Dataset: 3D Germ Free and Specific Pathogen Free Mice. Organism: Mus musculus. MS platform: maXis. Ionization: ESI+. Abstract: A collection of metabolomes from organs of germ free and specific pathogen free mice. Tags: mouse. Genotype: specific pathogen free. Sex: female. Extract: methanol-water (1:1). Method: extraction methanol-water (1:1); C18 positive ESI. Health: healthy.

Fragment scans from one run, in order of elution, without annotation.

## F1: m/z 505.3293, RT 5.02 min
m/e;Height (%)
505.330;100
187.148;22
133.107;18
71.972;17
250.091;16
163.059;15
195.139;15
111.001;15
316.105;15
217.133;15
48.967;14
302.918;14
101.058;14
204.112;14

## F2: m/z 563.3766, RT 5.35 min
m/e;Height (%)
563.376;100
95.917;18
132.104;17
189.167;16
516.224;16
156.024;15
189.118;15
227.165;15
161.133;14
239.154;14
294.194;14
339.290;13
344.218;13
159.118;13

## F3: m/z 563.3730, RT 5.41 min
m/e;Height (%)
191.117;100
136.075;74
131.003;50
307.203;50
137.131;49
205.190;48
253.178;48
173.133;47
241.036;47
301.105;47
198.007;47
135.068;45
417.168;45
547.258;44

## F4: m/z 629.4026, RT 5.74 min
m/e;Height (%)
629.402;100
189.171;18
627.313;15
133.977;15
176.999;14
187.077;14
409.381;14
551.876;13
460.219;13
155.117;12
326.187;12
342.208;12
532.020;12
484.121;12

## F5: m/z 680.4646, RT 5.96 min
m/e;Height (%)
680.459;100
669.077;31
91.074;28
431.070;25
192.949;24
184.066;24
481.744;24
281.174;23
352.988;23
462.298;23
275.130;23
143.873;22
331.080;22
301.998;21

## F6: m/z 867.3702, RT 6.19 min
m/e;Height (%)
453.168;100
454.171;31
437.190;11
455.174;9
438.192;5

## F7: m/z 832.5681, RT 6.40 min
m/e;Height (%)
440.276;100
299.258;33
437.197;28
422.267;16
441.280;15
300.262;12
438.196;11
379.223;10
435.769;6
423.272;5
442.281;5
628.410;4

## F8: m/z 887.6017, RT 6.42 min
m/e;Height (%)
495.307;100
494.322;39
496.312;31
497.317;18
415.275;13
184.074;10
494.396;9
437.205;6
375.288;6
358.276;6
357.277;6
500.259;5
414.263;5
220.173;4

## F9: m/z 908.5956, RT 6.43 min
m/e;Height (%)
516.305;100
517.313;31
415.282;21
457.237;21
438.202;21
437.185;19
515.244;14
393.667;14
518.298;13
871.514;13
153.093;12
104.106;11
558.747;11
258.142;11

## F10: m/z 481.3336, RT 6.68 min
m/e;Height (%)
184.075;100
107.082;80
86.096;54
181.141;50
112.120;47
419.172;44
441.246;42
181.066;41
297.988;41
479.324;39
104.105;38
338.270;38
140.074;37
203.803;37

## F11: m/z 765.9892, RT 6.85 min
m/e;Height (%)
518.320;100
104.107;30
306.189;20
459.240;19
515.319;18
519.328;18
536.274;18
329.206;16
754.390;16
496.344;16
763.997;16
460.248;15
305.216;14
528.332;14

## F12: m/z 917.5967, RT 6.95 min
m/e;Height (%)
482.360;100
480.310;62
438.297;54
339.290;37
482.262;35
483.360;30
544.333;25
460.289;25
481.307;21
284.294;21
462.295;19
104.105;16
216.058;15
266.283;13

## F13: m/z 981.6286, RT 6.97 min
m/e;Height (%)
544.337;100
545.338;44
104.105;14
485.261;14
522.357;13
438.298;12
546.351;11
544.412;9
86.097;8
483.359;8
428.297;7
552.768;7
556.312;7
557.278;7

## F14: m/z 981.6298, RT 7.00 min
m/e;Height (%)
544.337;100
502.324;38
104.106;28
485.262;27
545.341;25
503.334;24
486.261;24
537.394;20
482.360;19
443.246;17
480.343;15
337.239;14
523.346;13
141.037;13

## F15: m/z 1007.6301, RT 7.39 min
m/e;Height (%)
482.324;100
483.330;28
341.304;27
524.372;25
464.312;18
526.279;14
184.070;13
526.309;12
465.317;10
482.405;9
484.335;9
421.272;9
504.308;8
508.292;8

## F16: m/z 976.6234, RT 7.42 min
m/e;Height (%)
482.324;100
341.304;26
464.310;17
528.302;13
483.328;10
537.398;10
556.280;9
484.332;9
145.995;8
527.285;8
465.311;8
539.260;8
184.071;8
600.980;8

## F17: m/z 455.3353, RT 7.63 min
m/e;Height (%)
455.334;100
207.181;22
115.037;20
95.086;14
272.988;13
161.139;12
245.186;12
189.160;11
421.209;11
149.091;11
363.315;11
159.117;11
91.059;10
167.084;10

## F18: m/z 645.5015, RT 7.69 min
m/e;Height (%)
345.237;100
347.243;18
87.041;15
394.891;15
344.222;15
301.249;14
330.172;14
346.246;13
339.234;12
525.392;12
265.136;12
642.914;12
547.286;11
147.064;11

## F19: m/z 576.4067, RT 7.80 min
m/e;Height (%)
184.071;100
104.108;44
576.414;37
265.044;35
313.277;17
201.043;15
197.138;15
173.099;14
174.076;14
275.146;14
394.342;14
335.289;14
195.790;14
234.057;13

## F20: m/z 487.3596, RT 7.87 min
m/e;Height (%)
487.359;100
445.272;16
234.045;13
255.134;12
93.069;11
474.209;10
371.156;9
187.037;9
385.296;9
274.046;9
272.167;8
325.179;8
135.119;8
355.211;8

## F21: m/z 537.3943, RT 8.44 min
m/e;Height (%)
537.396;100
170.153;6
145.027;5
369.205;5
489.252;5
184.069;5
458.378;5
191.032;5
418.464;5
503.307;5
265.243;5
143.018;5
282.271;5
164.015;4

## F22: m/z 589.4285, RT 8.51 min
m/e;Height (%)
589.427;100
587.329;32
349.204;21
443.251;20
86.105;17
191.177;16
307.160;16
111.043;16
50.944;15
145.082;15
176.994;15
142.958;14
207.999;14
278.221;14

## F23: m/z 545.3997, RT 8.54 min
m/e;Height (%)
545.399;100
347.234;15
428.272;14
176.999;13
104.108;13
217.133;13
365.299;13
387.311;12
543.891;12
160.032;12
279.107;12
121.102;11
113.002;11
173.127;11

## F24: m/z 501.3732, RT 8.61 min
m/e;Height (%)
501.375;100
499.343;36
461.263;18
463.317;17
343.164;16
223.097;15
338.255;15
359.193;14
499.407;13
228.140;12
481.338;12
305.174;12
348.955;12
492.043;12

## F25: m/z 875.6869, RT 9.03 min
m/e;Height (%)
449.335;100
467.348;64
468.349;28
450.342;25
537.405;21
184.070;12
286.909;8
449.441;8
469.355;8
467.232;7
219.969;7
422.932;7
208.882;7
271.921;7

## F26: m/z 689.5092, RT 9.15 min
m/e;Height (%)
689.507;100
184.072;32
327.230;25
329.242;24
383.222;17
351.234;17
552.503;16
350.275;16
545.028;14
325.099;14
687.424;14
95.086;13
395.258;12
423.247;12

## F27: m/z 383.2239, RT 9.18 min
m/e;Height (%)
383.222;100
324.327;12
144.993;9
325.323;8
141.018;8
338.339;7
139.040;7
175.113;7
181.055;7
118.089;6
186.013;6
296.343;6
167.040;6
187.015;6

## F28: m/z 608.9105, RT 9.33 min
m/e;Height (%)
606.441;100
200.121;72
423.379;49
104.103;46
184.107;45
500.497;45
272.722;44
220.837;40
140.071;36
127.063;36
367.263;36
133.093;35
283.124;35
203.127;35

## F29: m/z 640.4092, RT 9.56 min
m/e;Height (%)
640.402;100
200.118;24
203.127;22
87.043;21
261.174;21
638.423;14
183.209;13
264.179;13
533.056;13
479.339;12
576.579;12
357.192;12
177.111;11
405.025;11

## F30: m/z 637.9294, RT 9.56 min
m/e;Height (%)
417.249;100
87.046;99
149.086;76
203.134;71
191.079;62
517.331;61
287.178;59
200.123;58
509.803;56
383.320;55
636.130;53
102.098;52
549.609;51
242.281;50
